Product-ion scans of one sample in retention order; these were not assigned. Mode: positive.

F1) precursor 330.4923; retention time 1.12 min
masses = [209.8705, 227.8834, 228.8897, 236.8619, 237.8762, 245.8940, 263.9045, 264.9141, 265.9041, 290.9013]
heights = [516, 716, 320, 216, 816, 496, 1000, 256, 312, 256]

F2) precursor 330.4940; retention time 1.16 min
masses = [206.8686, 209.8738, 227.8837, 237.8809, 245.8905, 261.9055, 263.9059, 264.9059, 281.9152, 287.9044]
heights = [145, 206, 490, 446, 409, 145, 1000, 152, 240, 189]

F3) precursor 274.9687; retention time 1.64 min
masses = [180.9172, 198.9297, 199.9343, 208.9245, 216.9405, 217.9328, 234.9505, 235.9511, 252.9664]
heights = [118, 444, 43, 46, 255, 69, 1000, 120, 57]

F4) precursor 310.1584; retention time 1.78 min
masses = [212.1185, 228.9313, 236.8665, 246.9322, 258.9081, 263.9106, 274.8965, 276.9159, 294.9230, 310.1555]
heights = [357, 250, 345, 238, 375, 250, 310, 381, 274, 1000]

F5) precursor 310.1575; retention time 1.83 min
masses = [201.9107, 208.9643, 215.8794, 225.8904, 251.9386, 258.8951, 265.8716, 276.9049, 294.9129, 310.1563]
heights = [344, 297, 398, 383, 367, 992, 297, 406, 461, 1000]

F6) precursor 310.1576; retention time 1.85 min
masses = [198.8991, 214.8756, 227.9551, 231.8989, 255.9457, 268.8999, 269.9199, 276.9023, 294.9187, 310.1559]
heights = [267, 259, 296, 319, 289, 289, 252, 400, 830, 1000]

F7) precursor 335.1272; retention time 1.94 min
masses = [236.8664, 246.8771, 258.8994, 276.9048, 277.9055, 282.9545, 294.9155, 312.9310, 314.9300, 317.9375]
heights = [267, 180, 683, 1000, 161, 177, 820, 298, 180, 196]

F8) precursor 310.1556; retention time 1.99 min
masses = [212.1168, 213.1131, 226.9072, 246.9073, 251.9210, 258.8960, 269.8885, 292.1436, 294.9165, 310.1566]
heights = [424, 249, 224, 230, 345, 339, 267, 473, 249, 1000]

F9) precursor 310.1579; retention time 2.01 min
masses = [212.1142, 222.8919, 227.9358, 241.9163, 250.1393, 254.8776, 263.8795, 292.1497, 294.9127, 310.1545]
heights = [394, 145, 171, 141, 145, 156, 141, 457, 145, 1000]

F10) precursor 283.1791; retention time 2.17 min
masses = [222.9790, 224.8855, 234.9169, 235.8765, 242.8989, 252.9561, 253.1355, 261.9156, 271.9344, 283.1821]
heights = [93, 109, 81, 79, 79, 76, 79, 193, 86, 1000]

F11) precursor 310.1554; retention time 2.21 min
masses = [195.0922, 212.1184, 213.1208, 228.9334, 249.1203, 250.1370, 292.1420, 293.1470, 294.9170, 310.1521]
heights = [114, 461, 147, 118, 103, 107, 411, 169, 107, 1000]

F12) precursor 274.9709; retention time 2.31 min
masses = [180.9200, 198.9302, 199.9183, 208.9277, 216.9410, 234.9528, 235.9487, 236.9519, 252.9710, 257.9628]
heights = [180, 385, 76, 71, 265, 1000, 121, 64, 63, 96]

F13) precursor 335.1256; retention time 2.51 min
masses = [258.9016, 259.9006, 276.9054, 277.9052, 286.8997, 294.9179, 295.9221, 300.8901, 312.9292, 318.9245]
heights = [650, 95, 521, 114, 131, 1000, 110, 88, 281, 119]

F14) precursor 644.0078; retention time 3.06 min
masses = [389.1377, 426.8287, 446.8663, 488.1935, 488.5880, 521.6941, 530.4374, 549.9047, 627.2040, 644.0040]
heights = [136, 104, 114, 120, 133, 107, 127, 104, 127, 1000]

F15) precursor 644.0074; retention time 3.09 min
masses = [352.8689, 394.8125, 431.8216, 504.7690, 550.9366, 568.9926, 573.8383, 582.0021, 594.9652, 644.0086]
heights = [141, 145, 141, 186, 145, 141, 174, 190, 145, 1000]

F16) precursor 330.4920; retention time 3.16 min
masses = [204.9565, 209.8663, 227.8828, 229.8839, 245.8841, 263.9057, 264.9298, 272.8840, 290.8972, 316.8899]
heights = [274, 306, 420, 350, 401, 1000, 344, 306, 338, 287]

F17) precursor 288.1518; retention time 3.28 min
masses = [184.9364, 185.8999, 237.8766, 242.9683, 246.9292, 257.0992, 263.9084, 265.0820, 275.9119, 288.1490]
heights = [237, 209, 230, 201, 209, 209, 489, 201, 259, 1000]

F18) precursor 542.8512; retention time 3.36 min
masses = [293.9114, 332.8661, 350.8682, 352.8772, 365.7213, 392.8366, 410.8406, 428.8536, 446.8568, 463.1481]
heights = [271, 289, 358, 289, 314, 503, 1000, 792, 283, 289]

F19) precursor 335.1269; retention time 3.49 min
masses = [237.8681, 258.8997, 276.9067, 277.9071, 278.8951, 286.8997, 287.9097, 289.8925, 294.9217, 312.9276]
heights = [243, 1000, 719, 442, 273, 397, 229, 266, 880, 270]

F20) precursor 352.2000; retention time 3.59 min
masses = [212.1189, 232.8867, 243.8435, 249.9536, 252.9863, 262.8862, 294.9086, 334.1962, 335.1899, 352.2025]
heights = [175, 134, 134, 137, 159, 131, 229, 475, 220, 1000]

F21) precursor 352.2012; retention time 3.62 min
masses = [212.1204, 233.9028, 245.8604, 246.8491, 276.9098, 294.9177, 297.9030, 334.1880, 335.1997, 352.2018]
heights = [255, 162, 155, 162, 371, 259, 155, 453, 155, 1000]

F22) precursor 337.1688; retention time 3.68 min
masses = [236.8991, 254.8758, 258.9036, 276.9056, 277.9024, 278.9099, 287.9096, 294.9171, 296.9124, 312.9285]
heights = [229, 209, 422, 771, 256, 256, 193, 1000, 239, 299]

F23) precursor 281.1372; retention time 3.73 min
masses = [199.9857, 202.9264, 206.8775, 215.8858, 223.9304, 224.8949, 241.0048, 251.9127, 269.9196, 273.1656]
heights = [244, 341, 1000, 600, 222, 222, 252, 333, 259, 252]

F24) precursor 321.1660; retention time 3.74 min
masses = [182.9133, 213.1129, 214.8848, 215.8858, 236.8621, 240.0755, 251.9127, 255.8912, 257.0481, 265.8817]
heights = [735, 755, 796, 1000, 796, 755, 1000, 816, 857, 898]

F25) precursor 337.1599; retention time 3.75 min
masses = [234.8727, 243.8734, 253.1080, 258.8985, 259.8942, 276.9110, 278.9023, 294.9207, 295.9074, 312.9308]
heights = [211, 287, 198, 599, 194, 937, 257, 1000, 312, 375]

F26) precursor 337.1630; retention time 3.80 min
masses = [209.1024, 258.9010, 276.9059, 277.9187, 278.9093, 294.9160, 295.9215, 296.9203, 312.9327, 317.9389]
heights = [217, 438, 1000, 279, 288, 854, 407, 243, 836, 288]

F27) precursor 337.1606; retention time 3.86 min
masses = [212.9269, 222.9844, 258.8944, 259.8983, 276.9123, 277.9117, 294.9177, 295.9297, 308.8974, 322.8755]
heights = [99, 127, 784, 214, 478, 112, 1000, 187, 204, 114]

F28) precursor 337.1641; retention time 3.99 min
masses = [234.9060, 258.8978, 276.9046, 278.9107, 286.9028, 294.9181, 295.9154, 296.9159, 312.9340, 317.9412]
heights = [193, 1000, 904, 275, 275, 853, 271, 303, 495, 225]

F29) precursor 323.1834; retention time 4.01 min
masses = [234.8913, 246.8691, 254.8760, 259.9276, 290.9028, 299.8977, 303.1632, 319.8586, 320.8826, 321.1656]
heights = [720, 985, 661, 647, 735, 676, 1000, 661, 647, 985]

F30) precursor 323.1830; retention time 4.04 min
masses = [207.8782, 217.8949, 237.8680, 245.0495, 249.9032, 254.8698, 258.9038, 295.8928, 321.1663, 323.1839]
heights = [152, 133, 127, 118, 127, 124, 155, 136, 378, 1000]

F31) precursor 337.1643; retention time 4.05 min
masses = [258.9061, 259.9003, 264.8951, 276.9085, 277.9016, 278.9088, 290.8841, 294.9140, 295.9257, 317.9354]
heights = [544, 284, 192, 1000, 192, 244, 184, 908, 436, 336]

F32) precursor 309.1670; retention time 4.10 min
masses = [208.8996, 215.8952, 221.8651, 229.0920, 238.9115, 246.2084, 246.9392, 306.1563, 307.1458, 309.1694]
heights = [301, 301, 376, 286, 278, 263, 384, 278, 489, 1000]

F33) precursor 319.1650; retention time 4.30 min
masses = [179.9680, 187.9044, 196.9144, 250.8721, 251.9227, 263.0619, 267.1097, 272.8917, 277.1415, 299.1365]
heights = [717, 617, 567, 683, 583, 667, 600, 750, 1000, 733]

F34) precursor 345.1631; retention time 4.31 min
masses = [222.9964, 234.9178, 244.1024, 259.8870, 276.9611, 296.9904, 313.1615, 327.1622, 343.1523, 345.1681]
heights = [168, 168, 168, 306, 214, 185, 191, 202, 289, 1000]

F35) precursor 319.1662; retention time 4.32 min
masses = [187.9044, 221.0539, 230.0965, 240.9484, 253.0726, 258.9163, 259.8929, 273.8614, 296.1612, 313.1673]
heights = [761, 696, 870, 935, 891, 891, 1000, 717, 891, 848]

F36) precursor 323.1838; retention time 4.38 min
masses = [187.9306, 232.9386, 237.8847, 260.9531, 273.1445, 290.8945, 303.1700, 305.1784, 321.1687, 323.1822]
heights = [43, 79, 42, 49, 58, 60, 45, 46, 222, 1000]

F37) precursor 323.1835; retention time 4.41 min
masses = [231.1324, 233.9269, 245.0594, 264.8686, 292.9067, 303.1547, 304.1630, 305.1730, 321.1687, 323.1827]
heights = [43, 50, 49, 51, 52, 43, 44, 49, 302, 1000]

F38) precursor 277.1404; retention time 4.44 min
masses = [172.1359, 180.9185, 181.9833, 198.9297, 200.9244, 216.9393, 226.8973, 234.9532, 235.9539, 241.9359]
heights = [158, 190, 166, 344, 182, 567, 150, 1000, 279, 162]

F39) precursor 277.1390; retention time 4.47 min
masses = [180.9242, 182.9133, 198.9285, 208.9263, 216.9407, 217.9363, 234.9548, 235.9512, 236.9490, 252.9660]
heights = [474, 242, 521, 395, 453, 253, 1000, 532, 279, 284]

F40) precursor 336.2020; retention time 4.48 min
masses = [195.0819, 250.0745, 255.8795, 258.8961, 260.8994, 276.9063, 286.9007, 294.9164, 316.2773, 336.2021]
heights = [219, 177, 241, 630, 374, 924, 283, 1000, 193, 185]

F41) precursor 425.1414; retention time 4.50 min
masses = [275.1231, 293.1425, 295.1571, 313.1669, 339.1471, 340.1566, 343.1428, 355.1417, 357.1649, 375.1682]
heights = [656, 789, 667, 656, 756, 823, 700, 889, 1000, 978]

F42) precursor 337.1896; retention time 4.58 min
masses = [258.8980, 276.9084, 278.9025, 279.9076, 286.9000, 294.9166, 296.9136, 312.9371, 335.1886, 337.1941]
heights = [854, 729, 347, 410, 681, 1000, 521, 653, 375, 701]

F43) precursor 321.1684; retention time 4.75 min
masses = [210.9315, 222.8822, 242.0946, 257.9994, 265.0521, 270.2234, 278.9059, 290.9059, 303.2347, 321.1702]
heights = [242, 187, 182, 182, 187, 212, 232, 298, 222, 1000]

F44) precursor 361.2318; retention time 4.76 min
masses = [234.8592, 248.9366, 254.8757, 270.9042, 290.3593, 314.2242, 321.1628, 323.1801, 357.1449, 361.2336]
heights = [423, 220, 467, 220, 231, 236, 236, 286, 264, 1000]

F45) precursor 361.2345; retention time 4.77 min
masses = [226.8973, 254.8754, 262.9213, 283.8891, 284.8624, 285.3517, 321.1784, 321.3881, 323.0014, 361.2346]
heights = [163, 194, 239, 149, 221, 211, 149, 149, 142, 1000]

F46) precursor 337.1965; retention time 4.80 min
masses = [258.8978, 259.8922, 271.8816, 276.9084, 286.9153, 290.9027, 294.9189, 329.3913, 335.1918, 337.1959]
heights = [1000, 385, 341, 963, 430, 526, 755, 370, 748, 585]

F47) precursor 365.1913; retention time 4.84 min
masses = [175.9371, 257.8766, 274.1146, 296.0134, 302.8898, 303.1563, 305.1725, 314.8278, 323.1762, 365.1931]
heights = [251, 229, 229, 251, 326, 229, 1000, 246, 292, 326]

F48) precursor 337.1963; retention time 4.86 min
masses = [234.9000, 258.9023, 259.8887, 260.8937, 273.1234, 276.9102, 278.9105, 294.9160, 312.9282, 337.1984]
heights = [386, 559, 378, 740, 323, 811, 331, 1000, 725, 984]

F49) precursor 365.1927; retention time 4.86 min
masses = [229.1209, 264.1071, 286.8534, 292.8958, 293.0704, 305.1730, 320.2120, 325.8720, 329.8890, 330.3870]
heights = [156, 156, 189, 151, 168, 1000, 160, 151, 164, 160]

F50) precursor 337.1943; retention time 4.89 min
masses = [232.8899, 237.9171, 243.0707, 254.1231, 256.8947, 258.9004, 276.9077, 278.9073, 290.9135, 294.9170]
heights = [180, 217, 161, 171, 166, 438, 479, 175, 157, 1000]

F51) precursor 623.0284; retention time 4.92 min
masses = [331.9566, 413.9750, 415.9722, 455.9901, 475.9938, 477.9856, 540.0068, 558.0086, 621.3398, 623.0271]
heights = [129, 129, 159, 162, 149, 170, 699, 264, 174, 1000]

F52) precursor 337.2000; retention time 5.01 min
masses = [228.8797, 235.8469, 258.8957, 262.9171, 276.9110, 294.9187, 295.9179, 296.9059, 318.9357, 335.2218]
heights = [313, 326, 428, 340, 1000, 959, 279, 374, 320, 422]

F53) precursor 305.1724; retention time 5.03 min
masses = [211.0426, 219.0255, 233.8835, 244.9397, 251.9025, 262.9180, 267.1200, 286.8860, 298.3541, 305.1723]
heights = [129, 149, 120, 120, 129, 149, 129, 125, 125, 1000]

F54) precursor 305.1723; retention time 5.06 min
masses = [168.0785, 206.8775, 228.1281, 239.0887, 252.9153, 253.9199, 254.9090, 271.1043, 281.1461, 305.1691]
heights = [86, 92, 86, 81, 86, 94, 94, 81, 92, 1000]

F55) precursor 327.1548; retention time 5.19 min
masses = [206.8683, 237.8679, 268.8682, 272.1129, 275.8482, 279.2253, 290.8959, 301.9192, 307.1945, 327.1535]
heights = [199, 204, 214, 199, 179, 173, 337, 214, 179, 1000]

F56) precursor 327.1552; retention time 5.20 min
masses = [151.0216, 242.9120, 256.0882, 260.9546, 262.0392, 277.1732, 277.9804, 283.1591, 286.8871, 327.1559]
heights = [277, 269, 285, 315, 285, 269, 269, 315, 277, 1000]

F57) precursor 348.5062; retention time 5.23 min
masses = [188.9106, 236.8760, 247.0794, 254.8729, 256.0576, 285.8796, 305.1728, 306.1710, 307.1855, 346.1609]
heights = [194, 214, 174, 323, 179, 169, 1000, 284, 368, 249]

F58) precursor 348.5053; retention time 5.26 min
masses = [186.9182, 239.8680, 254.8757, 263.8585, 275.8588, 305.1714, 307.1804, 315.0993, 331.3030, 346.2503]
heights = [188, 179, 157, 170, 152, 1000, 229, 157, 161, 220]

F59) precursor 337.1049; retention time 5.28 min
masses = [236.1967, 258.8952, 272.8811, 276.9090, 278.8979, 293.1577, 293.8566, 295.9158, 296.9529, 337.1089]
heights = [111, 120, 114, 499, 178, 114, 120, 148, 120, 1000]

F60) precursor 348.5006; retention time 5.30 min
masses = [194.9157, 231.1033, 261.1375, 284.8707, 305.1723, 307.1869, 316.8897, 323.1472, 342.1464, 346.4045]
heights = [269, 261, 313, 291, 1000, 761, 358, 410, 299, 358]

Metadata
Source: Cyanobacteria
MS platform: microTOF LC
Preparation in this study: Crude extracts and 75% and 100% MeOH fractions after C8 chromatography; analysed by LC-MS on a microTOF LC instrument.
Setting: freshwater
Method: microTOF LC
Material: culture extract
Data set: Freshwater Cyanobacteria Crudes and Fractions University of Hawaii at Manoa
